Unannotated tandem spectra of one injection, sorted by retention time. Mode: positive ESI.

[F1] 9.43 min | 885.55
{475.210, 0.123}; {491.205, 0.092}; {501.229, 0.205}; {502.238, 0.088}; {503.245, 0.785}; {519.240, 0.066}; {521.262, 0.095}; {534.227, 0.119}; {535.279, 0.062}; {547.235, 1.000}; {548.242, 0.138}; {549.251, 0.161}; {579.261, 0.289}; {607.256, 0.320}

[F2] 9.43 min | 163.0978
{54.035, 0.853}; {80.038, 0.086}; {81.045, 0.572}; {95.061, 0.102}; {97.077, 0.061}; {121.064, 0.080}; {122.072, 1.000}; {136.087, 0.591}; {140.082, 0.046}; {163.098, 0.834}

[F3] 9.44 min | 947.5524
{267.149, 0.391}; {517.227, 0.666}; {519.245, 0.512}; {521.219, 0.493}; {535.238, 0.577}; {536.247, 0.582}; {547.235, 0.433}; {563.231, 0.930}; {591.226, 0.524}; {595.259, 0.423}; {597.235, 1.000}; {613.268, 0.653}; {623.250, 0.521}; {641.261, 0.720}

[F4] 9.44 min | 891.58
{487.245, 0.260}; {504.249, 0.277}; {505.252, 0.361}; {516.248, 0.271}; {517.252, 0.362}; {532.244, 0.693}; {533.247, 1.000}; {534.250, 0.676}; {551.257, 0.270}; {560.239, 0.319}; {561.242, 0.545}; {562.245, 0.386}; {593.268, 0.323}; {594.271, 0.257}

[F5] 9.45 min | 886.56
{459.218, 0.066}; {475.212, 0.110}; {485.235, 0.223}; {503.246, 0.414}; {515.246, 0.321}; {521.261, 0.128}; {531.241, 1.000}; {541.225, 0.074}; {547.236, 0.174}; {548.242, 0.110}; {549.251, 0.253}; {559.236, 0.521}; {591.262, 0.325}; {609.272, 0.123}

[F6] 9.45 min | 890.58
{486.240, 0.282}; {504.249, 0.365}; {505.254, 0.291}; {516.249, 0.360}; {517.252, 0.292}; {531.241, 0.371}; {532.244, 1.000}; {533.247, 0.958}; {550.254, 0.289}; {551.258, 0.268}; {560.239, 0.520}; {561.242, 0.563}; {592.265, 0.291}; {593.268, 0.339}

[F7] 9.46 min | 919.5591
{267.150, 0.450}; {268.157, 0.396}; {503.252, 0.589}; {519.246, 0.403}; {535.239, 0.483}; {536.242, 0.363}; {547.237, 1.000}; {563.234, 0.600}; {579.265, 0.460}; {591.226, 0.371}; {598.240, 0.351}; {607.258, 0.814}; {613.268, 0.604}; {641.264, 0.667}

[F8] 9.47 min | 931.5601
{501.231, 0.262}; {503.250, 0.355}; {504.253, 0.154}; {519.242, 0.185}; {531.241, 0.295}; {537.253, 0.167}; {547.235, 1.000}; {548.239, 0.600}; {565.247, 0.164}; {575.230, 0.443}; {576.233, 0.232}; {607.256, 0.389}; {608.260, 0.230}; {635.252, 0.248}

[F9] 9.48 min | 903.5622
{491.204, 0.259}; {492.209, 0.234}; {501.233, 0.187}; {503.249, 0.846}; {504.257, 0.202}; {519.242, 0.354}; {520.247, 0.202}; {521.259, 0.361}; {537.254, 0.746}; {538.260, 0.958}; {547.238, 0.419}; {565.247, 1.000}; {566.252, 0.337}; {607.257, 0.259}

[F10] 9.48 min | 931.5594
{501.233, 0.238}; {503.251, 0.306}; {519.243, 0.193}; {529.227, 0.128}; {531.242, 0.314}; {537.254, 0.153}; {547.237, 1.000}; {548.241, 0.223}; {557.221, 0.148}; {565.248, 0.145}; {575.231, 0.468}; {603.226, 0.103}; {607.259, 0.404}; {635.254, 0.237}

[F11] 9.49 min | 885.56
{475.211, 0.123}; {491.206, 0.096}; {501.231, 0.201}; {502.239, 0.082}; {503.247, 0.786}; {519.242, 0.064}; {521.263, 0.099}; {531.243, 0.060}; {534.229, 0.116}; {547.237, 1.000}; {548.244, 0.151}; {549.253, 0.155}; {579.263, 0.290}; {607.258, 0.344}

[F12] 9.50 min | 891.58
{487.244, 0.268}; {504.248, 0.272}; {505.252, 0.351}; {516.247, 0.295}; {517.251, 0.334}; {532.243, 0.667}; {533.246, 1.000}; {534.250, 0.651}; {551.256, 0.280}; {560.238, 0.278}; {561.241, 0.529}; {562.244, 0.391}; {593.268, 0.333}; {594.271, 0.280}

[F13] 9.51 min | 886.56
{459.217, 0.062}; {475.211, 0.104}; {485.235, 0.223}; {503.245, 0.375}; {515.245, 0.314}; {521.261, 0.113}; {531.240, 1.000}; {541.224, 0.083}; {547.234, 0.117}; {548.242, 0.094}; {549.251, 0.256}; {559.235, 0.529}; {591.261, 0.336}; {609.272, 0.129}

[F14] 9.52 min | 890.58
{486.239, 0.275}; {504.248, 0.330}; {505.252, 0.288}; {516.248, 0.366}; {517.251, 0.286}; {531.240, 0.344}; {532.243, 1.000}; {533.246, 0.899}; {550.252, 0.302}; {551.257, 0.272}; {560.238, 0.515}; {561.241, 0.516}; {592.264, 0.286}; {593.267, 0.319}

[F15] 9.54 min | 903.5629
{465.230, 0.169}; {491.203, 0.145}; {493.268, 0.141}; {503.246, 0.916}; {504.251, 0.187}; {519.242, 0.175}; {521.257, 0.471}; {537.252, 0.801}; {538.258, 1.000}; {539.264, 0.183}; {547.235, 0.432}; {565.246, 0.865}; {566.250, 0.263}; {607.256, 0.287}

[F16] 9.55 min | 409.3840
{69.070, 0.194}; {81.070, 0.780}; {83.086, 0.289}; {95.086, 1.000}; {107.086, 0.212}; {109.101, 0.436}; {121.101, 0.240}; {123.117, 0.266}; {133.101, 0.119}; {135.117, 0.263}; {137.132, 0.837}; {149.132, 0.202}; {161.132, 0.121}; {163.148, 0.137}

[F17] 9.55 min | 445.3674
{57.071, 0.920}; {64.056, 0.684}; {69.070, 1.000}; {71.086, 0.601}; {81.070, 0.492}; {83.086, 0.870}; {85.102, 0.447}; {95.086, 0.533}; {97.102, 0.593}; {137.060, 0.804}; {139.075, 0.754}; {151.075, 0.747}; {177.091, 0.521}; {179.070, 0.553}

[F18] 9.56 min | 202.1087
{79.029, 0.044}; {93.045, 0.057}; {120.056, 0.155}; {121.064, 0.053}; {134.072, 0.044}; {161.082, 1.000}; {162.087, 0.042}; {179.093, 0.045}; {202.109, 0.143}

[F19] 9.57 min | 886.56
{459.216, 0.067}; {475.210, 0.102}; {485.234, 0.231}; {503.245, 0.350}; {515.245, 0.313}; {521.260, 0.124}; {531.240, 1.000}; {541.224, 0.085}; {547.234, 0.095}; {548.242, 0.093}; {549.250, 0.245}; {559.235, 0.549}; {591.261, 0.332}; {609.271, 0.125}

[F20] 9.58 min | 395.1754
{98.097, 1.000}; {182.154, 0.172}; {311.117, 0.523}; {312.120, 0.047}

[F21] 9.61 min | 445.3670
{57.071, 0.882}; {64.059, 0.338}; {69.070, 1.000}; {71.086, 0.657}; {81.070, 0.485}; {83.086, 0.779}; {85.102, 0.402}; {95.086, 0.458}; {97.101, 0.513}; {111.117, 0.328}; {137.060, 0.865}; {139.075, 0.839}; {151.075, 0.459}; {165.091, 0.362}

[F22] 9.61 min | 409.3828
{69.070, 0.155}; {81.070, 0.672}; {83.086, 0.120}; {95.086, 1.000}; {107.086, 0.231}; {109.101, 0.468}; {121.101, 0.247}; {123.117, 0.324}; {133.101, 0.113}; {135.117, 0.260}; {137.132, 0.759}; {147.117, 0.112}; {149.132, 0.239}; {163.148, 0.171}

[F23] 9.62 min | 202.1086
{64.056, 0.090}; {79.030, 0.042}; {93.045, 0.047}; {120.056, 0.177}; {121.064, 0.041}; {161.082, 1.000}; {162.086, 0.056}; {179.093, 0.062}; {202.109, 0.159}

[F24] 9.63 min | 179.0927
{56.014, 0.319}; {68.050, 0.069}; {95.061, 0.230}; {97.040, 0.180}; {97.076, 0.059}; {105.070, 0.048}; {110.072, 0.094}; {120.056, 0.046}; {136.087, 0.116}; {137.082, 1.000}; {138.102, 0.092}; {161.082, 0.070}; {162.102, 0.071}; {179.094, 0.157}

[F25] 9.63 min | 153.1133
{59.061, 0.102}; {68.050, 0.120}; {70.066, 0.152}; {71.061, 0.105}; {85.076, 0.118}; {95.061, 0.280}; {97.076, 0.108}; {109.076, 0.100}; {110.071, 0.176}; {111.080, 0.108}; {111.092, 0.278}; {112.087, 0.802}; {136.087, 0.560}; {153.113, 1.000}

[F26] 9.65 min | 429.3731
{57.071, 0.185}; {71.086, 0.149}; {85.102, 0.075}; {95.086, 0.053}; {149.096, 0.103}; {163.111, 0.158}; {164.083, 0.085}; {165.091, 1.000}; {166.094, 0.053}; {175.112, 0.053}; {177.091, 0.132}; {191.107, 0.132}; {205.122, 0.132}; {219.138, 0.059}

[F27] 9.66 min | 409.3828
{67.055, 0.122}; {69.070, 0.219}; {81.070, 0.579}; {83.086, 0.129}; {95.086, 1.000}; {107.086, 0.190}; {109.101, 0.657}; {121.101, 0.254}; {123.117, 0.344}; {135.117, 0.230}; {137.132, 0.633}; {147.117, 0.112}; {149.132, 0.344}; {163.148, 0.201}

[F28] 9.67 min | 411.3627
{57.071, 0.242}; {69.070, 0.301}; {71.086, 0.293}; {81.070, 0.624}; {83.086, 0.324}; {95.086, 0.523}; {107.086, 0.222}; {109.101, 0.293}; {121.101, 0.227}; {135.117, 0.292}; {161.096, 0.295}; {163.148, 0.281}; {175.112, 0.276}; {411.363, 1.000}

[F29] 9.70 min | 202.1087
{79.030, 0.051}; {93.045, 0.054}; {120.056, 0.150}; {121.064, 0.041}; {161.082, 1.000}; {179.093, 0.057}; {202.109, 0.128}

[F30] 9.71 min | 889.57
{486.239, 0.247}; {503.245, 0.268}; {504.248, 0.396}; {515.243, 0.221}; {516.248, 0.334}; {531.239, 0.610}; {532.243, 1.000}; {533.246, 0.331}; {549.248, 0.212}; {550.254, 0.331}; {559.234, 0.302}; {560.237, 0.572}; {592.264, 0.362}; {610.275, 0.197}

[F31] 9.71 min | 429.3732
{57.071, 0.158}; {71.086, 0.116}; {81.070, 0.055}; {85.102, 0.074}; {95.086, 0.061}; {149.096, 0.094}; {163.112, 0.160}; {164.083, 0.093}; {165.091, 1.000}; {166.094, 0.051}; {175.112, 0.047}; {177.091, 0.124}; {191.107, 0.120}; {205.122, 0.137}

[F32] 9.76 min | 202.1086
{79.029, 0.048}; {120.056, 0.168}; {134.071, 0.044}; {161.082, 1.000}; {162.087, 0.044}; {179.092, 0.061}; {202.109, 0.136}

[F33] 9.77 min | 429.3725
{57.071, 0.132}; {71.086, 0.109}; {81.070, 0.049}; {85.102, 0.062}; {95.086, 0.041}; {149.096, 0.079}; {163.112, 0.102}; {164.083, 0.214}; {165.091, 1.000}; {166.094, 0.094}; {175.112, 0.045}; {177.091, 0.101}; {191.107, 0.106}; {205.122, 0.127}

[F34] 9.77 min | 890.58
{504.248, 0.780}; {505.252, 0.665}; {522.263, 0.372}; {532.243, 1.000}; {533.246, 0.911}; {549.248, 0.386}; {550.253, 0.895}; {551.257, 0.896}; {560.237, 0.544}; {561.241, 0.574}; {592.265, 0.519}; {593.267, 0.635}; {610.274, 0.646}; {611.277, 0.731}

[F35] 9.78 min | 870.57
{459.218, 0.147}; {460.225, 0.066}; {519.240, 0.074}; {531.240, 0.046}; {533.256, 1.000}; {592.269, 0.342}; {593.277, 0.973}

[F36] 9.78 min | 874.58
{460.223, 0.125}; {461.227, 0.135}; {462.233, 0.087}; {520.241, 0.053}; {521.246, 0.045}; {533.256, 0.305}; {534.259, 0.859}; {535.262, 0.842}; {536.265, 0.197}; {592.269, 0.050}; {593.274, 0.394}; {594.279, 1.000}; {595.283, 0.963}; {596.286, 0.238}

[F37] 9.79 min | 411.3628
{55.055, 0.241}; {57.071, 0.164}; {69.071, 0.320}; {71.086, 0.095}; {81.070, 0.263}; {83.086, 1.000}; {95.086, 0.132}; {97.065, 0.401}; {97.101, 0.131}; {107.085, 0.063}; {109.065, 0.300}; {109.101, 0.090}; {163.148, 0.059}; {411.362, 0.269}

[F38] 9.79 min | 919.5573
{267.150, 0.295}; {475.211, 0.532}; {503.248, 0.507}; {519.245, 0.315}; {535.235, 0.617}; {547.235, 0.900}; {548.243, 0.423}; {549.251, 0.857}; {563.226, 0.284}; {565.245, 0.285}; {581.237, 0.348}; {607.255, 0.830}; {608.263, 1.000}; {641.259, 0.462}

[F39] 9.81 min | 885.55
{475.209, 0.139}; {491.204, 0.070}; {501.228, 0.205}; {502.239, 0.079}; {503.244, 0.738}; {519.240, 0.080}; {521.258, 0.126}; {534.225, 0.098}; {547.234, 1.000}; {548.240, 0.185}; {549.250, 0.230}; {579.260, 0.251}; {607.255, 0.369}; {608.262, 0.090}

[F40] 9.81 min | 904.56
{459.218, 0.442}; {503.247, 0.628}; {519.240, 1.000}; {520.243, 0.733}; {531.238, 0.590}; {533.258, 0.469}; {537.251, 0.723}; {538.258, 0.542}; {547.233, 0.659}; {548.236, 0.382}; {565.243, 0.827}; {566.248, 0.810}; {592.268, 0.622}; {607.254, 0.421}

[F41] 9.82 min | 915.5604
{475.210, 0.169}; {503.246, 0.189}; {531.239, 1.000}; {532.244, 0.225}; {535.232, 0.182}; {549.250, 0.950}; {550.252, 0.184}; {577.243, 0.902}; {578.246, 0.180}; {591.260, 0.593}; {592.265, 0.194}; {608.263, 0.358}; {609.270, 0.743}; {637.264, 0.297}

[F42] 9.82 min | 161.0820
{68.050, 0.132}; {79.030, 0.200}; {80.037, 0.109}; {93.045, 0.226}; {95.061, 0.044}; {96.045, 0.059}; {107.061, 0.051}; {119.060, 0.057}; {120.056, 0.597}; {121.064, 0.523}; {133.063, 0.047}; {134.071, 0.178}; {138.066, 0.059}; {161.082, 1.000}

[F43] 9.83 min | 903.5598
{459.218, 0.289}; {491.198, 0.315}; {492.201, 0.279}; {503.250, 0.456}; {519.239, 1.000}; {520.243, 0.457}; {531.240, 0.498}; {533.258, 0.454}; {537.253, 0.521}; {547.233, 0.394}; {565.244, 0.896}; {566.248, 0.426}; {592.269, 0.486}; {625.266, 0.292}

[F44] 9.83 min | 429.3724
{57.071, 0.157}; {71.086, 0.124}; {85.102, 0.079}; {95.086, 0.058}; {149.096, 0.087}; {163.112, 0.151}; {164.083, 0.067}; {165.091, 1.000}; {166.094, 0.051}; {175.112, 0.051}; {177.091, 0.134}; {191.107, 0.119}; {205.122, 0.128}; {415.144, 0.061}

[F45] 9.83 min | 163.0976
{54.035, 0.849}; {80.037, 0.098}; {81.045, 0.545}; {95.061, 0.099}; {97.076, 0.051}; {121.064, 0.088}; {122.071, 1.000}; {123.079, 0.051}; {136.087, 0.555}; {140.082, 0.042}; {163.098, 0.851}

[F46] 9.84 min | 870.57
{459.217, 0.173}; {460.224, 0.078}; {492.252, 0.043}; {519.239, 0.104}; {531.239, 0.082}; {532.246, 0.051}; {533.255, 1.000}; {592.268, 0.346}; {593.276, 0.930}

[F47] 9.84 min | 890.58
{504.248, 0.844}; {505.252, 0.668}; {522.263, 0.397}; {532.242, 0.889}; {533.245, 0.786}; {549.247, 0.412}; {550.252, 0.997}; {551.256, 1.000}; {560.237, 0.508}; {561.240, 0.552}; {592.263, 0.497}; {593.266, 0.579}; {610.273, 0.683}; {611.276, 0.761}

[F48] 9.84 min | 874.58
{459.217, 0.048}; {460.222, 0.134}; {461.226, 0.141}; {462.233, 0.077}; {521.246, 0.052}; {533.255, 0.311}; {534.258, 0.910}; {535.261, 0.846}; {536.264, 0.189}; {592.268, 0.070}; {593.273, 0.415}; {594.278, 1.000}; {595.281, 0.966}; {596.284, 0.224}

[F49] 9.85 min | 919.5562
{475.211, 0.510}; {503.252, 0.365}; {519.244, 0.342}; {535.235, 0.505}; {547.235, 0.895}; {548.240, 0.425}; {549.251, 0.882}; {563.226, 0.290}; {579.262, 0.416}; {581.238, 0.359}; {607.256, 1.000}; {608.262, 0.992}; {613.266, 0.345}; {641.258, 0.499}

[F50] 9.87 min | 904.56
{459.217, 0.587}; {460.224, 0.519}; {519.239, 1.000}; {520.244, 0.764}; {531.239, 0.692}; {532.245, 0.514}; {533.257, 0.687}; {537.252, 0.589}; {547.234, 0.501}; {565.243, 0.772}; {566.247, 0.666}; {592.267, 0.824}; {593.263, 0.471}; {597.270, 0.382}

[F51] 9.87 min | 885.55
{475.209, 0.139}; {491.203, 0.073}; {501.229, 0.212}; {502.238, 0.083}; {503.244, 0.771}; {519.240, 0.075}; {521.259, 0.134}; {534.226, 0.115}; {547.234, 1.000}; {548.240, 0.190}; {549.250, 0.220}; {579.261, 0.257}; {607.255, 0.359}; {608.262, 0.092}

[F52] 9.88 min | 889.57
{476.214, 0.310}; {503.244, 0.534}; {504.248, 0.828}; {522.262, 0.384}; {531.239, 0.498}; {532.242, 0.943}; {549.248, 0.658}; {550.253, 1.000}; {551.258, 0.462}; {559.234, 0.318}; {560.237, 0.563}; {592.263, 0.607}; {609.269, 0.454}; {610.273, 0.755}

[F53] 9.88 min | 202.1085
{79.030, 0.051}; {93.045, 0.054}; {120.056, 0.153}; {161.082, 1.000}; {179.092, 0.049}; {202.108, 0.126}

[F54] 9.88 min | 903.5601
{459.217, 0.430}; {492.203, 0.365}; {503.251, 0.402}; {519.240, 1.000}; {520.243, 0.410}; {531.240, 0.597}; {533.259, 0.434}; {537.253, 0.544}; {547.234, 0.374}; {565.244, 0.933}; {566.247, 0.395}; {592.269, 0.619}; {597.271, 0.382}; {625.265, 0.368}

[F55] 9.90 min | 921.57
{268.155, 0.322}; {269.162, 0.323}; {476.216, 0.386}; {520.246, 0.318}; {535.232, 0.444}; {536.240, 0.471}; {547.234, 0.385}; {548.238, 0.779}; {549.249, 0.797}; {550.254, 0.731}; {580.266, 0.329}; {608.260, 1.000}; {609.264, 0.855}; {642.262, 0.410}

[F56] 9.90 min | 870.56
{459.217, 0.183}; {460.224, 0.088}; {461.232, 0.040}; {492.252, 0.047}; {519.239, 0.115}; {531.240, 0.087}; {532.245, 0.053}; {533.255, 1.000}; {592.268, 0.373}; {593.276, 0.918}

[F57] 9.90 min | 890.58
{504.248, 0.796}; {505.251, 0.699}; {522.262, 0.414}; {532.242, 0.963}; {533.245, 0.855}; {549.248, 0.450}; {550.252, 1.000}; {551.256, 0.990}; {560.237, 0.533}; {561.240, 0.554}; {592.263, 0.506}; {593.266, 0.577}; {610.273, 0.765}; {611.277, 0.818}

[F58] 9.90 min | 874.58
{460.221, 0.125}; {461.226, 0.132}; {462.232, 0.079}; {520.242, 0.047}; {521.246, 0.057}; {533.254, 0.304}; {534.258, 0.871}; {535.261, 0.867}; {536.264, 0.175}; {592.268, 0.059}; {593.273, 0.415}; {594.278, 1.000}; {595.281, 0.981}; {596.284, 0.222}

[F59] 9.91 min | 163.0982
{54.035, 0.873}; {80.038, 0.076}; {81.045, 0.536}; {95.061, 0.127}; {97.077, 0.055}; {113.964, 0.042}; {121.064, 0.070}; {122.072, 1.000}; {136.087, 0.569}; {140.082, 0.045}; {163.098, 0.819}

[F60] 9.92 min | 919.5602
{267.150, 0.312}; {475.215, 0.402}; {503.253, 0.305}; {535.237, 0.489}; {547.237, 0.799}; {548.242, 0.338}; {549.252, 0.764}; {563.227, 0.295}; {579.266, 0.350}; {581.241, 0.338}; {607.257, 0.886}; {608.264, 1.000}; {613.268, 0.327}; {641.262, 0.464}

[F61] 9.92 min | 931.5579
{493.265, 0.150}; {503.248, 0.312}; {519.242, 0.182}; {531.241, 0.130}; {537.252, 0.353}; {547.236, 0.756}; {548.239, 0.176}; {565.286, 1.000}; {566.291, 0.490}; {575.230, 0.209}; {579.262, 0.123}; {593.238, 0.128}; {607.256, 0.332}; {625.267, 0.185}

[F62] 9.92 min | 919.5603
{475.213, 0.356}; {476.219, 0.318}; {535.236, 0.441}; {536.241, 0.303}; {547.236, 0.571}; {548.241, 0.493}; {549.253, 0.704}; {550.256, 0.338}; {579.265, 0.277}; {607.258, 0.571}; {608.264, 1.000}; {609.268, 0.445}; {613.269, 0.279}; {641.264, 0.333}

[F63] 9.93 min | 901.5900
{475.212, 0.179}; {485.235, 0.202}; {499.214, 0.174}; {503.249, 0.375}; {515.247, 0.284}; {519.242, 0.201}; {529.224, 0.260}; {531.241, 1.000}; {532.245, 0.161}; {549.253, 0.251}; {559.234, 0.473}; {565.247, 0.213}; {605.280, 0.163}; {623.253, 0.169}

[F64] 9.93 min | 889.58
{476.215, 0.321}; {503.245, 0.542}; {504.250, 0.781}; {516.249, 0.354}; {522.264, 0.431}; {531.241, 0.534}; {532.244, 0.949}; {549.250, 0.598}; {550.255, 1.000}; {551.260, 0.452}; {560.239, 0.598}; {592.266, 0.596}; {609.272, 0.456}; {610.276, 0.815}

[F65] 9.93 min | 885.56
{475.210, 0.137}; {501.230, 0.208}; {502.241, 0.080}; {503.246, 0.751}; {519.242, 0.080}; {521.261, 0.117}; {534.227, 0.120}; {547.236, 1.000}; {548.241, 0.193}; {549.252, 0.248}; {579.263, 0.243}; {606.250, 0.078}; {607.257, 0.380}; {608.265, 0.104}

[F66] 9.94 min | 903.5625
{459.219, 0.334}; {503.249, 0.614}; {504.254, 0.387}; {519.242, 0.883}; {520.247, 0.334}; {531.241, 1.000}; {532.245, 0.944}; {533.255, 0.628}; {537.254, 0.580}; {547.235, 0.404}; {560.239, 0.481}; {565.246, 0.813}; {566.249, 0.382}; {592.270, 0.474}

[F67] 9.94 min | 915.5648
{475.211, 0.149}; {531.241, 0.604}; {532.246, 0.191}; {535.235, 0.156}; {548.242, 0.163}; {549.251, 1.000}; {550.255, 0.169}; {577.246, 0.907}; {578.250, 0.182}; {591.262, 0.404}; {592.267, 0.151}; {608.265, 0.318}; {609.272, 0.701}; {637.267, 0.312}

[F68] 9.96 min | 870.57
{459.219, 0.177}; {460.226, 0.074}; {492.254, 0.047}; {519.240, 0.090}; {531.241, 0.068}; {532.247, 0.049}; {533.256, 1.000}; {592.270, 0.358}; {593.278, 0.951}

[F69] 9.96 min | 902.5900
{485.235, 0.225}; {503.247, 0.401}; {504.252, 0.182}; {515.246, 0.290}; {516.249, 0.157}; {519.240, 0.163}; {531.241, 1.000}; {532.244, 0.520}; {549.252, 0.288}; {550.257, 0.168}; {559.235, 0.440}; {560.239, 0.263}; {565.246, 0.153}; {605.279, 0.173}

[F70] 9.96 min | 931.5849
{493.262, 0.140}; {501.230, 0.070}; {503.247, 0.124}; {519.241, 0.089}; {537.252, 0.205}; {538.257, 0.057}; {547.236, 0.258}; {548.240, 0.076}; {565.284, 1.000}; {566.290, 0.488}; {567.294, 0.067}; {575.229, 0.091}; {607.256, 0.152}; {625.267, 0.076}

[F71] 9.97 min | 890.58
{504.250, 0.938}; {505.254, 0.718}; {522.264, 0.423}; {532.245, 0.958}; {533.248, 0.903}; {549.250, 0.497}; {550.255, 1.000}; {551.260, 0.994}; {560.239, 0.613}; {561.243, 0.573}; {592.266, 0.544}; {593.269, 0.636}; {610.276, 0.762}; {611.279, 0.856}

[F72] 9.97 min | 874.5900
{459.220, 0.057}; {460.223, 0.130}; {461.228, 0.141}; {462.234, 0.077}; {521.248, 0.053}; {533.257, 0.310}; {534.260, 0.861}; {535.263, 0.848}; {536.267, 0.166}; {592.270, 0.054}; {593.276, 0.410}; {594.280, 1.000}; {595.284, 0.990}; {596.287, 0.217}

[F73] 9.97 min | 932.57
{493.262, 0.167}; {494.264, 0.095}; {503.250, 0.096}; {519.241, 0.091}; {537.250, 0.223}; {538.256, 0.120}; {547.235, 0.252}; {548.239, 0.140}; {551.267, 0.072}; {565.283, 1.000}; {566.287, 0.849}; {567.293, 0.230}; {607.256, 0.129}; {608.261, 0.073}

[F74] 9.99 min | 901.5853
{475.210, 0.107}; {485.234, 0.223}; {503.246, 0.349}; {515.245, 0.331}; {521.257, 0.114}; {531.240, 1.000}; {532.243, 0.196}; {548.242, 0.106}; {549.250, 0.272}; {550.257, 0.085}; {559.234, 0.467}; {560.239, 0.096}; {605.277, 0.173}; {623.289, 0.091}

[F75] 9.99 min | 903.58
{485.234, 0.182}; {486.241, 0.220}; {503.246, 0.311}; {504.250, 0.347}; {515.245, 0.223}; {516.249, 0.317}; {531.240, 0.687}; {532.243, 1.000}; {533.248, 0.404}; {549.249, 0.223}; {550.254, 0.320}; {559.234, 0.285}; {560.238, 0.495}; {606.280, 0.198}

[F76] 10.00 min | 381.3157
{81.070, 0.204}; {95.086, 0.340}; {109.102, 0.351}; {111.117, 0.148}; {123.117, 0.271}; {135.080, 0.131}; {137.133, 0.266}; {149.133, 0.118}; {161.096, 0.394}; {163.112, 1.000}; {163.148, 0.107}; {175.112, 0.254}; {189.127, 0.428}; {381.315, 0.612}

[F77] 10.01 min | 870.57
{459.218, 0.181}; {460.225, 0.083}; {492.253, 0.042}; {519.240, 0.095}; {531.240, 0.069}; {532.246, 0.048}; {533.256, 1.000}; {592.269, 0.363}; {593.277, 0.932}

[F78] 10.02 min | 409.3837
{69.071, 0.204}; {81.070, 0.479}; {95.086, 1.000}; {107.086, 0.225}; {109.102, 0.784}; {121.102, 0.349}; {123.117, 0.319}; {135.117, 0.286}; {137.133, 0.562}; {149.133, 0.281}; {163.148, 0.162}; {177.164, 0.169}; {203.180, 0.167}; {231.211, 0.191}

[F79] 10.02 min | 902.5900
{485.233, 0.238}; {503.243, 0.357}; {504.248, 0.209}; {515.244, 0.329}; {516.247, 0.191}; {521.255, 0.136}; {531.239, 1.000}; {532.242, 0.628}; {549.248, 0.277}; {550.253, 0.178}; {559.233, 0.469}; {560.236, 0.283}; {605.275, 0.190}; {606.279, 0.120}

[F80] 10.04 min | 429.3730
{57.071, 0.179}; {71.086, 0.132}; {81.070, 0.076}; {85.102, 0.073}; {95.086, 0.072}; {149.096, 0.096}; {163.112, 0.181}; {164.083, 0.123}; {165.091, 1.000}; {166.094, 0.080}; {177.091, 0.112}; {191.107, 0.151}; {205.122, 0.146}; {311.294, 0.077}

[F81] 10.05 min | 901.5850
{475.210, 0.096}; {485.234, 0.215}; {503.245, 0.324}; {515.244, 0.289}; {521.256, 0.122}; {531.240, 1.000}; {532.243, 0.185}; {548.240, 0.104}; {549.249, 0.261}; {550.256, 0.094}; {559.234, 0.470}; {560.238, 0.086}; {605.276, 0.192}; {623.286, 0.087}

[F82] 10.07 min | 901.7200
{475.209, 0.083}; {485.234, 0.208}; {503.245, 0.296}; {504.250, 0.088}; {515.245, 0.297}; {521.256, 0.112}; {531.239, 1.000}; {532.243, 0.222}; {548.240, 0.079}; {549.250, 0.252}; {550.255, 0.114}; {559.234, 0.462}; {560.236, 0.105}; {605.276, 0.195}

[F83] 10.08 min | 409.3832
{69.070, 0.180}; {81.070, 0.508}; {95.086, 1.000}; {107.086, 0.223}; {109.101, 0.733}; {111.117, 0.122}; {121.101, 0.352}; {123.117, 0.351}; {135.117, 0.237}; {137.132, 0.589}; {149.132, 0.308}; {161.133, 0.151}; {163.148, 0.250}; {203.180, 0.145}

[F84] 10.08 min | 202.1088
{79.029, 0.051}; {93.045, 0.048}; {120.056, 0.162}; {134.071, 0.042}; {161.082, 1.000}; {179.093, 0.045}; {202.109, 0.108}

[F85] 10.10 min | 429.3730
{57.071, 0.130}; {71.086, 0.147}; {81.070, 0.073}; {85.102, 0.063}; {95.086, 0.078}; {149.096, 0.096}; {163.112, 0.110}; {164.083, 0.137}; {165.091, 1.000}; {166.095, 0.068}; {177.091, 0.107}; {191.106, 0.105}; {205.122, 0.131}; {311.293, 0.060}

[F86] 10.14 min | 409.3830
{69.070, 0.233}; {81.070, 0.490}; {83.086, 0.158}; {95.086, 1.000}; {107.086, 0.271}; {109.101, 1.000}; {121.101, 0.424}; {123.117, 0.404}; {135.117, 0.313}; {137.133, 0.476}; {147.117, 0.149}; {149.132, 0.344}; {163.148, 0.255}; {203.179, 0.210}

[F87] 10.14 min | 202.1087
{79.029, 0.053}; {93.045, 0.051}; {120.056, 0.156}; {134.072, 0.047}; {161.082, 1.000}; {179.093, 0.046}; {202.109, 0.121}

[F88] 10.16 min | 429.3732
{57.070, 0.176}; {71.086, 0.124}; {81.070, 0.061}; {85.102, 0.073}; {95.086, 0.064}; {149.096, 0.108}; {163.111, 0.124}; {164.083, 0.096}; {165.091, 1.000}; {175.111, 0.060}; {177.091, 0.131}; {191.106, 0.130}; {205.122, 0.150}; {311.293, 0.070}

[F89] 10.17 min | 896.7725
{67.055, 0.717}; {69.071, 0.237}; {79.055, 0.229}; {81.070, 1.000}; {83.086, 0.173}; {93.070, 0.303}; {95.086, 0.891}; {105.070, 0.141}; {107.086, 0.260}; {109.101, 0.389}; {119.086, 0.145}; {121.101, 0.214}; {123.117, 0.200}; {133.101, 0.145}

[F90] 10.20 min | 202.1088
{79.030, 0.058}; {93.045, 0.048}; {120.056, 0.167}; {161.082, 1.000}; {179.093, 0.041}; {202.109, 0.126}

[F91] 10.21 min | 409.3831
{69.070, 0.158}; {81.070, 0.451}; {95.086, 1.000}; {107.086, 0.229}; {109.101, 0.673}; {121.101, 0.255}; {123.117, 0.332}; {135.117, 0.269}; {137.132, 0.559}; {149.132, 0.310}; {161.132, 0.135}; {163.148, 0.222}; {189.164, 0.122}; {191.179, 0.165}

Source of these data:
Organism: Euphorbiaceae
Mass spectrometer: Q-Exactive Plus
Study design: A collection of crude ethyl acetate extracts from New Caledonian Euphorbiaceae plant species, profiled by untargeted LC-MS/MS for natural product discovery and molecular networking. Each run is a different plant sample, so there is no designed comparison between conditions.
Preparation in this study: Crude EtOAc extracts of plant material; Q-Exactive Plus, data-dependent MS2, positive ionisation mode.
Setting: New Caledonia
Material: plant crude extract
Method: Q-Exactive Plus, ddMS2, positive mode
Extract: ethyl acetate
Dataset: New Caledonian Euphorbiaceae part1
Accession: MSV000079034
